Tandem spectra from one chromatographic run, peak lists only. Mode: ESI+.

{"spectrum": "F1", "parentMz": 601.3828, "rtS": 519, "mz_array": [200.9543, 219.0586, 220.0582, 383.3266, 384.3366, 601.3838], "intensity_array": [11, 100, 6, 10, 3, 90]}

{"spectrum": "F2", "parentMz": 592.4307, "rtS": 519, "mz_array": [106.9686, 184.8918, 209.0747, 210.1082, 211.0983, 252.8789, 309.3211, 328.7878, 405.2845, 405.3298, 590.3533, 590.4468, 590.4866, 592.4332], "intensity_array": [3, 6, 12, 69, 4, 8, 4, 3, 3, 3, 3, 7, 4, 100]}

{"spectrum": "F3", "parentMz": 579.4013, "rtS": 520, "mz_array": [147.1241, 165.9262, 167.0556, 169.0482, 196.0817, 197.0791, 198.0852, 207.1751, 307.1900, 320.2148, 324.1923, 383.3210, 403.2983, 405.3155, 406.3103, 423.2664, 423.3118, 537.3385, 564.5328, 577.3773, 577.4416, 579.4011], "intensity_array": [1, 1, 1, 1, 1, 12, 2, 1, 1, 2, 1, 2, 1, 5, 3, 1, 1, 1, 1, 1, 3, 100]}

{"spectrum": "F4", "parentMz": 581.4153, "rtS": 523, "mz_array": [159.1185, 197.0230, 197.0772, 198.0825, 367.3315, 579.3897, 581.4098], "intensity_array": [3, 4, 100, 7, 12, 12, 32]}

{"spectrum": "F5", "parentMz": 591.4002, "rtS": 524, "mz_array": [133.1012, 161.1331, 184.8805, 200.9496, 203.0285, 209.0092, 209.0322, 209.0789, 210.0329, 210.0804, 210.1130, 211.0940, 216.9166, 226.9418, 252.8419, 252.8836, 299.0653, 320.8641, 367.3493, 383.3333, 405.3132, 406.3246, 423.2972, 551.4131, 552.4193, 588.4568, 589.4198, 591.4021], "intensity_array": [4, 3, 6, 7, 3, 4, 5, 56, 3, 7, 10, 12, 4, 4, 4, 4, 5, 5, 3, 4, 3, 3, 2, 3, 5, 3, 9, 100]}

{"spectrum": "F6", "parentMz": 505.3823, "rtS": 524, "mz_array": [164.0302, 168.0038, 184.8916, 185.8864, 210.1539, 252.8753, 265.1806, 277.1761, 299.0617, 404.9384, 503.4085, 505.3848], "intensity_array": [5, 5, 17, 7, 6, 9, 25, 14, 8, 5, 17, 100]}

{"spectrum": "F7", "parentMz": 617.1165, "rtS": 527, "mz_array": [176.1335, 207.0298, 216.9247, 218.9005, 226.9426, 231.0612, 233.0746, 234.1154, 247.2363, 263.1155, 323.0490, 332.9953, 383.2955, 467.3844, 483.4044, 551.3010, 551.3743, 552.3668, 586.5232, 615.3931, 617.1160], "intensity_array": [6, 5, 10, 6, 8, 5, 20, 5, 5, 5, 5, 5, 6, 6, 6, 5, 13, 8, 5, 26, 100]}

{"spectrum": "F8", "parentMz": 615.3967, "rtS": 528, "mz_array": [233.0762, 234.0790, 383.3323, 615.3991], "intensity_array": [80, 11, 4, 100]}

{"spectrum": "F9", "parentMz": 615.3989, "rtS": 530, "mz_array": [233.0755, 234.0753, 383.3273, 615.3969], "intensity_array": [79, 6, 8, 100]}

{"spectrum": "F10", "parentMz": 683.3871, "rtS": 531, "mz_array": [158.9723, 216.9237, 226.9504, 233.0772, 281.1282, 297.1304, 383.3252, 615.2581, 615.4006, 616.4055, 617.4156, 680.4839], "intensity_array": [3, 7, 4, 29, 4, 6, 3, 5, 100, 27, 11, 3]}

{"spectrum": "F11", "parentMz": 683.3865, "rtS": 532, "mz_array": [158.9619, 161.0877, 199.1095, 200.9278, 200.9538, 216.9224, 218.9199, 226.8817, 226.9495, 233.0720, 234.0835, 244.9796, 264.9976, 286.9910, 296.1429, 297.1347, 297.2831, 298.1291, 310.9191, 312.0298, 383.1115, 383.3287, 406.3080, 615.4010, 616.4009, 617.4041, 680.3983, 681.4664], "intensity_array": [5, 3, 3, 5, 10, 7, 5, 4, 7, 16, 8, 6, 4, 3, 4, 9, 3, 6, 3, 4, 3, 4, 3, 100, 33, 8, 3, 6]}

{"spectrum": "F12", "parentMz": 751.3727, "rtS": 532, "mz_array": [158.9633, 175.9393, 200.9537, 216.9248, 218.9188, 226.9524, 233.0258, 233.0767, 234.0811, 255.0663, 270.9854, 344.8716, 351.1940, 383.3265, 414.8341, 453.2952, 473.3021, 615.3994, 616.3066, 616.3871, 617.4061, 627.4039, 747.5149, 749.5102], "intensity_array": [21, 6, 11, 18, 6, 19, 10, 45, 6, 6, 9, 7, 6, 8, 6, 6, 7, 100, 6, 35, 11, 8, 6, 10]}

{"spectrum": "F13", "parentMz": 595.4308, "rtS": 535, "mz_array": [145.1012, 200.9494, 211.0929, 212.0969, 367.3336, 368.3396, 593.4166, 595.4291], "intensity_array": [5, 4, 100, 8, 16, 3, 15, 27]}

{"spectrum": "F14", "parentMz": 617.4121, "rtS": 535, "mz_array": [135.0043, 162.0639, 184.8842, 195.1332, 198.9817, 200.9406, 215.0685, 216.9188, 226.9514, 233.0750, 234.0736, 235.0851, 274.0879, 280.9998, 325.2209, 367.3223, 370.9633, 383.3224, 493.2491, 540.0068, 614.4312, 615.3075, 615.4009, 615.4730, 617.4095], "intensity_array": [5, 5, 5, 5, 5, 6, 5, 10, 16, 100, 10, 5, 5, 4, 4, 9, 4, 5, 4, 7, 6, 8, 34, 12, 95]}

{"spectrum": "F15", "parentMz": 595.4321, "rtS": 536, "mz_array": [159.1167, 185.1273, 200.9521, 211.0941, 212.0976, 247.2416, 320.8565, 367.3376, 368.3378, 383.3216, 384.3262, 593.4121, 595.4340], "intensity_array": [4, 4, 6, 100, 7, 3, 3, 11, 8, 4, 3, 18, 18]}

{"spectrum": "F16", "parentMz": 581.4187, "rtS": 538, "mz_array": [135.0040, 158.9592, 184.8847, 196.0960, 197.0771, 198.0849, 213.0594, 216.9125, 217.9285, 226.9512, 238.9605, 242.8470, 243.1756, 367.3347, 383.3259, 409.3239, 494.2884, 523.2505, 578.4465, 579.3738, 579.4387, 579.4765, 581.4180], "intensity_array": [4, 4, 9, 3, 100, 8, 5, 3, 5, 5, 4, 4, 4, 5, 15, 3, 3, 3, 3, 3, 4, 4, 66]}

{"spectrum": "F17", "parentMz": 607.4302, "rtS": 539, "mz_array": [158.9641, 174.0554, 200.9522, 209.1175, 219.0563, 220.0643, 223.0809, 225.1117, 226.9527, 227.1032, 237.0770, 270.9742, 283.2542, 320.2222, 321.2163, 336.9250, 349.2031, 350.2318, 378.9294, 404.9285, 405.3138, 565.4085, 604.4007, 604.4659, 605.3526, 605.4160, 605.4741, 607.4331], "intensity_array": [4, 3, 71, 8, 17, 7, 4, 22, 10, 4, 3, 3, 6, 9, 7, 9, 3, 4, 3, 4, 10, 5, 10, 5, 4, 12, 22, 100]}

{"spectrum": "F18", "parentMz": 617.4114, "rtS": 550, "mz_array": [107.0323, 159.1022, 169.0823, 216.9239, 218.9198, 226.9490, 233.0764, 234.0561, 239.1339, 250.0924, 252.2076, 361.2755, 383.3290, 546.4602, 547.4431, 553.4176, 615.4134, 615.4646, 615.5391, 617.4173], "intensity_array": [5, 4, 5, 14, 10, 20, 96, 5, 4, 4, 4, 5, 9, 4, 6, 10, 5, 6, 7, 100]}

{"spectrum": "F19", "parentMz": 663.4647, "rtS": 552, "mz_array": [153.0458, 158.9672, 200.9476, 221.1068, 226.9352, 235.0721, 235.1207, 263.1197, 279.1145, 281.1311, 282.1417, 306.2381, 309.2768, 320.8513, 347.2174, 349.1217, 545.4104, 593.3566, 593.4291, 594.4368, 634.4164, 643.5234, 659.5121, 660.4711, 660.5050, 661.3333, 661.4590, 661.5234], "intensity_array": [13, 19, 24, 14, 11, 13, 14, 13, 25, 100, 35, 12, 13, 14, 14, 11, 14, 32, 47, 15, 11, 11, 16, 27, 30, 17, 42, 72]}

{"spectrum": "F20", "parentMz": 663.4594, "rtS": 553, "mz_array": [181.0768, 219.1332, 225.1083, 264.1284, 279.1281, 281.1023, 281.1356, 281.1745, 282.1415, 309.2727, 311.2785, 312.2979, 357.2193, 390.9593, 422.2777, 495.2487, 593.4183, 594.4279, 595.4250, 629.5038, 660.4484, 660.5341, 661.4254, 661.5004, 661.5410, 663.4625], "intensity_array": [6, 8, 10, 6, 12, 14, 55, 8, 11, 7, 9, 8, 6, 5, 6, 5, 47, 14, 7, 6, 13, 18, 23, 24, 28, 100]}

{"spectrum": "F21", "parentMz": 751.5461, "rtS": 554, "mz_array": [134.1031, 177.0121, 198.9995, 216.9254, 226.9463, 351.2173, 351.2469, 352.2159, 366.1990, 367.2137, 369.1790, 369.2340, 383.3405, 384.3339, 455.2481, 455.3073, 468.2522, 545.2848, 545.3414, 563.1052, 617.4213, 684.5723, 747.4427, 747.5190, 748.5244, 748.5726, 749.5471, 751.5488], "intensity_array": [6, 10, 9, 8, 8, 9, 11, 7, 7, 19, 7, 9, 12, 7, 7, 13, 7, 7, 17, 7, 8, 9, 6, 8, 12, 9, 48, 100]}

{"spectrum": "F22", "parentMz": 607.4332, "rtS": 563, "mz_array": [135.1188, 175.1044, 200.9104, 200.9506, 209.1168, 216.9252, 225.1090, 226.1034, 253.1505, 283.2588, 351.2302, 405.2799, 405.3103, 405.3451, 406.3209, 423.2761, 423.3181, 604.4424, 604.5259, 605.3931, 605.4536, 605.4935, 607.4318], "intensity_array": [1, 1, 1, 4, 1, 1, 18, 1, 1, 2, 1, 2, 5, 1, 1, 1, 2, 1, 1, 2, 2, 2, 100]}

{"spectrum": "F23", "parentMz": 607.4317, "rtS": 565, "mz_array": [158.9597, 200.9504, 221.1082, 225.0522, 225.1046, 226.0913, 226.1166, 239.0806, 239.0978, 265.2747, 283.2580, 336.9334, 405.3163, 406.3125, 423.3196, 457.2446, 549.4282, 569.3903, 605.4247, 605.4962, 607.4321], "intensity_array": [2, 15, 2, 2, 22, 2, 4, 2, 2, 1, 2, 2, 8, 5, 3, 2, 2, 4, 2, 4, 100]}

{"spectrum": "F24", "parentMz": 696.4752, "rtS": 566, "mz_array": [158.9615, 200.9464, 216.9158, 217.9288, 218.9194, 226.9483, 310.2782, 339.3059, 560.3510, 560.4987, 561.4268, 561.5022, 562.4504, 562.5130, 563.4979], "intensity_array": [11, 4, 4, 3, 4, 14, 3, 3, 7, 100, 8, 43, 6, 13, 3]}

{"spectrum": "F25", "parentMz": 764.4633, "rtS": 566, "mz_array": [158.9633, 184.0688, 195.0673, 200.9413, 209.1157, 216.9241, 218.9208, 226.9504, 227.9624, 232.9134, 319.2179, 321.2237, 336.9158, 380.2420, 381.1625, 458.3082, 560.3585, 560.4901, 561.5031, 562.4889, 607.4135, 635.4554, 706.4426, 746.5293, 761.6282], "intensity_array": [100, 4, 4, 5, 4, 19, 13, 84, 6, 5, 10, 6, 4, 5, 4, 5, 6, 34, 21, 7, 5, 4, 4, 4, 6]}

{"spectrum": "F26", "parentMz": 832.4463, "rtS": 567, "mz_array": [158.9638, 216.9219, 226.9500, 227.9508, 294.9367, 560.4960, 561.5065], "intensity_array": [36, 8, 100, 4, 4, 14, 4]}

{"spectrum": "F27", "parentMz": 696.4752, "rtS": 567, "mz_array": [158.9478, 158.9653, 200.9517, 216.9235, 218.9192, 226.9495, 560.4977, 561.5037, 562.5116], "intensity_array": [4, 5, 4, 5, 4, 10, 100, 51, 13]}

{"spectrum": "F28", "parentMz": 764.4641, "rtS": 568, "mz_array": [158.9640, 195.0581, 200.9590, 209.0766, 216.9143, 218.9243, 226.9488, 228.9579, 308.2011, 319.2356, 349.1993, 352.9022, 354.8804, 376.9738, 381.2260, 382.3092, 426.8736, 560.4969, 561.4745, 760.5572, 761.5026, 761.5513, 762.5255], "intensity_array": [100, 6, 8, 6, 12, 10, 62, 7, 4, 5, 6, 6, 10, 5, 4, 4, 4, 31, 11, 4, 10, 6, 8]}

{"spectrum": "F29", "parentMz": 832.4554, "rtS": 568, "mz_array": [158.9612, 200.9490, 216.9177, 218.9203, 226.9513, 227.9509, 294.9211, 294.9418, 336.9272, 352.8948, 560.4915, 561.5005], "intensity_array": [39, 3, 6, 4, 100, 4, 4, 4, 4, 5, 18, 5]}

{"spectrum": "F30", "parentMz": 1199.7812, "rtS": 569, "mz_array": [226.9482, 277.1418, 313.9870, 336.9300, 352.8923, 357.7053, 561.4955, 564.2667, 591.2115, 705.4949, 1197.6298, 1197.6821, 1197.7528, 1197.8092, 1198.1326, 1199.7766], "intensity_array": [5, 1, 2, 2, 3, 4, 2, 2, 1, 2, 2, 2, 5, 4, 1, 100]}

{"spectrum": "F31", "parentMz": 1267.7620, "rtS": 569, "mz_array": [430.8931, 431.9309, 472.8557, 498.9041, 556.8676, 1198.7748, 1199.7780, 1200.5968, 1200.6600, 1200.7797, 1201.6509, 1201.7913, 1202.7505, 1202.8019, 1265.1317], "intensity_array": [6, 6, 5, 8, 5, 6, 100, 6, 15, 65, 7, 24, 7, 7, 6]}

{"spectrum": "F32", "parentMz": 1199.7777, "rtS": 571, "mz_array": [226.9506, 227.9645, 362.9363, 367.3310, 430.9165, 520.8589, 1197.7378, 1197.8151, 1199.7826], "intensity_array": [5, 2, 2, 2, 2, 2, 3, 4, 100]}

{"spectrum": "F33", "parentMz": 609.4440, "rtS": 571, "mz_array": [134.9996, 137.0566, 176.0617, 200.9507, 201.9503, 225.0640, 225.1081, 226.1161, 270.9485, 270.9771, 283.2673, 319.2356, 336.9447, 355.1762, 367.3132, 607.3876, 607.4291, 607.4826, 609.4431], "intensity_array": [7, 4, 4, 55, 5, 10, 98, 11, 4, 4, 9, 4, 6, 5, 5, 4, 7, 9, 100]}

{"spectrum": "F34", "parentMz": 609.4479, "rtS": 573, "mz_array": [107.9695, 134.9999, 200.9510, 205.0374, 206.0442, 211.0890, 216.9208, 218.8981, 225.1119, 226.9425, 240.0733, 241.0701, 270.9815, 281.0091, 283.2628, 336.9185, 337.9199, 367.3293, 497.2694, 606.5038, 607.4157, 609.4409], "intensity_array": [6, 9, 100, 8, 6, 14, 6, 5, 34, 5, 5, 8, 9, 6, 22, 13, 5, 6, 6, 6, 13, 51]}

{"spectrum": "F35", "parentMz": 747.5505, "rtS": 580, "mz_array": [135.0017, 184.0709, 200.9062, 200.9538, 216.8908, 216.9247, 226.9526, 270.9791, 310.9290, 336.9261, 342.8643, 365.2275, 366.1988, 366.2303, 367.2117, 367.2472, 404.9198, 410.8439, 435.2560, 577.4221, 579.4105, 593.4195, 613.5092, 619.4456, 647.4622, 745.4560, 745.5678, 747.5560], "intensity_array": [6, 5, 5, 31, 4, 23, 27, 14, 4, 11, 7, 31, 8, 14, 5, 10, 6, 5, 5, 6, 5, 5, 5, 7, 4, 5, 4, 100]}

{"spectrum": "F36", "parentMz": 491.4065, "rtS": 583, "mz_array": [158.9621, 200.9553, 216.9230, 218.9040, 226.9556, 299.1328, 352.8122, 488.4365, 491.4051], "intensity_array": [12, 4, 17, 4, 13, 3, 3, 2, 100]}

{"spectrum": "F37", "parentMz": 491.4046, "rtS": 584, "mz_array": [150.9419, 158.9283, 158.9635, 184.8879, 216.9249, 226.9564, 263.2087, 289.8884, 421.2105, 489.3198, 489.3901, 491.4041], "intensity_array": [2, 3, 13, 3, 12, 7, 2, 3, 3, 2, 4, 100]}

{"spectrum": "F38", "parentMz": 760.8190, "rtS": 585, "mz_array": [134.9999, 158.9345, 158.9641, 191.1431, 200.9563, 213.0083, 216.9214, 218.9173, 226.9505, 227.9489, 270.9747, 284.9104, 294.9331, 296.2597, 319.2232, 352.8867, 420.8852, 422.8690, 475.3035, 508.2500, 557.8586, 615.4614, 625.4869, 691.5142, 757.5519, 758.5642], "intensity_array": [6, 6, 36, 5, 5, 5, 26, 21, 100, 8, 7, 5, 6, 7, 6, 8, 8, 5, 5, 5, 8, 5, 5, 9, 7, 8]}

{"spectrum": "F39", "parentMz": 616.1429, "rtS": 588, "mz_array": [158.9662, 216.9230, 218.9234, 223.0768, 226.9498, 239.0953, 240.0944, 241.0878, 287.0156, 300.0530, 301.0639, 302.0627, 305.0176, 306.0200, 331.2280, 333.2403, 355.0625, 356.0641, 357.0699, 358.0593, 359.0758, 383.3358, 420.9859, 421.9957, 491.4065, 613.4757, 614.4659, 616.1392], "intensity_array": [11, 16, 11, 11, 18, 20, 13, 10, 8, 13, 9, 9, 8, 9, 9, 31, 9, 12, 15, 22, 8, 7, 7, 7, 7, 12, 8, 100]}

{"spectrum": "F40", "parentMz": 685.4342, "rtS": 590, "mz_array": [685.4340], "intensity_array": [100]}

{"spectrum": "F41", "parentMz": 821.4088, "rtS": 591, "mz_array": [157.0798, 216.9170, 226.9478, 685.4351, 686.3401, 686.4398, 687.4496], "intensity_array": [4, 4, 5, 100, 5, 44, 12]}

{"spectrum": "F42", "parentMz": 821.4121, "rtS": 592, "mz_array": [158.9633, 226.9544, 282.2831, 685.2976, 685.4340, 686.4381, 687.4367], "intensity_array": [5, 5, 3, 6, 100, 38, 13]}

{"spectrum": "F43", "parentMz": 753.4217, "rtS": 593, "mz_array": [216.9218, 226.9566, 351.2240, 367.1955, 551.3241, 617.4703, 685.4385, 686.3055, 686.4334, 687.3412, 687.4362, 688.4390, 726.4783, 749.4794, 749.5056, 750.5256, 751.5020, 751.5389, 751.5806], "intensity_array": [14, 10, 4, 6, 5, 3, 100, 4, 57, 3, 17, 3, 5, 3, 5, 4, 3, 6, 9]}

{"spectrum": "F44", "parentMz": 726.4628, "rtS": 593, "mz_array": [685.4338, 686.4380, 687.4390], "intensity_array": [100, 47, 12]}

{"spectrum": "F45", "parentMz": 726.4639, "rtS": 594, "mz_array": [588.5263, 685.4323, 686.4360, 687.4407], "intensity_array": [5, 100, 46, 12]}

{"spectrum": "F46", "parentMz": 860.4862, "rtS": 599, "mz_array": [134.0193, 134.9964, 158.9288, 158.9636, 198.1239, 200.9577, 216.9171, 218.9013, 226.9518, 227.9455, 270.9769, 338.9827, 352.9008, 362.9125, 380.9594, 422.8878, 452.8586, 488.8585, 521.7230, 588.4478, 588.5281, 589.2981, 589.4811, 589.5311, 611.4918, 721.5742, 856.6766, 857.6676], "intensity_array": [4, 5, 6, 35, 22, 8, 11, 4, 100, 5, 6, 4, 6, 4, 6, 6, 4, 4, 4, 4, 13, 4, 4, 10, 4, 4, 4, 5]}

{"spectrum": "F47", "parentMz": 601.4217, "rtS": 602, "mz_array": [95.0864, 107.0874, 109.1013, 135.1161, 147.1178, 149.1262, 158.9615, 175.1439, 189.1698, 200.9546, 205.1933, 226.9520, 227.9558, 233.0744, 233.2188, 234.0749, 369.3436, 599.5398, 601.4210], "intensity_array": [5, 3, 3, 4, 5, 4, 12, 3, 3, 6, 4, 5, 3, 100, 4, 8, 6, 4, 14]}

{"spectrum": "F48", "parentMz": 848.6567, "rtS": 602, "mz_array": [200.9501, 216.9164, 218.9207, 226.9459, 300.9578, 352.8921, 393.2017, 453.2465, 588.5280, 601.4270, 670.6268, 715.5192, 716.5293, 717.4867, 717.5421, 845.6432, 846.6452, 848.6607], "intensity_array": [8, 5, 4, 18, 4, 6, 4, 4, 5, 4, 4, 7, 5, 5, 7, 4, 5, 100]}

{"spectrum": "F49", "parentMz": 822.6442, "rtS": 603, "mz_array": [158.9652, 200.9532, 216.8975, 216.9176, 218.9215, 226.9476, 252.2621, 264.2760, 265.2244, 282.2780, 356.3620, 384.3238, 430.9305, 484.2828, 495.2912, 588.5453, 628.6169, 685.3925, 685.4384, 686.4278, 686.4611, 686.6055, 822.6484], "intensity_array": [4, 2, 2, 3, 2, 6, 1, 1, 2, 2, 1, 1, 1, 1, 1, 3, 1, 1, 3, 1, 2, 1, 100]}

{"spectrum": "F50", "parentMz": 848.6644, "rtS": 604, "mz_array": [200.9618, 206.8972, 216.9235, 218.9242, 226.9564, 318.8709, 352.8774, 362.9354, 367.3424, 437.2197, 602.4075, 715.5244, 716.5319, 717.5588, 848.6691], "intensity_array": [4, 4, 12, 8, 21, 4, 4, 4, 4, 5, 4, 8, 5, 5, 100]}

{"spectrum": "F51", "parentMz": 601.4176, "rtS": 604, "mz_array": [109.0493, 134.9727, 135.0066, 147.1188, 158.9651, 161.1132, 163.1452, 175.1538, 190.9210, 200.9525, 226.9466, 233.0751, 234.0786, 235.0972, 299.1962, 319.2425, 369.3350, 598.5822, 601.4215], "intensity_array": [5, 6, 8, 9, 24, 11, 9, 5, 8, 19, 14, 100, 20, 25, 6, 5, 7, 7, 34]}

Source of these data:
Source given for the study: animalia
Instrument: maXis
Preparation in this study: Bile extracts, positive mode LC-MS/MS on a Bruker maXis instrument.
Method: positive mode LC-MS/MS, maXis
Material: bile
Title: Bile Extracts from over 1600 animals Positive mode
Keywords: Bile Acids, Animals, Bile Salts
Repository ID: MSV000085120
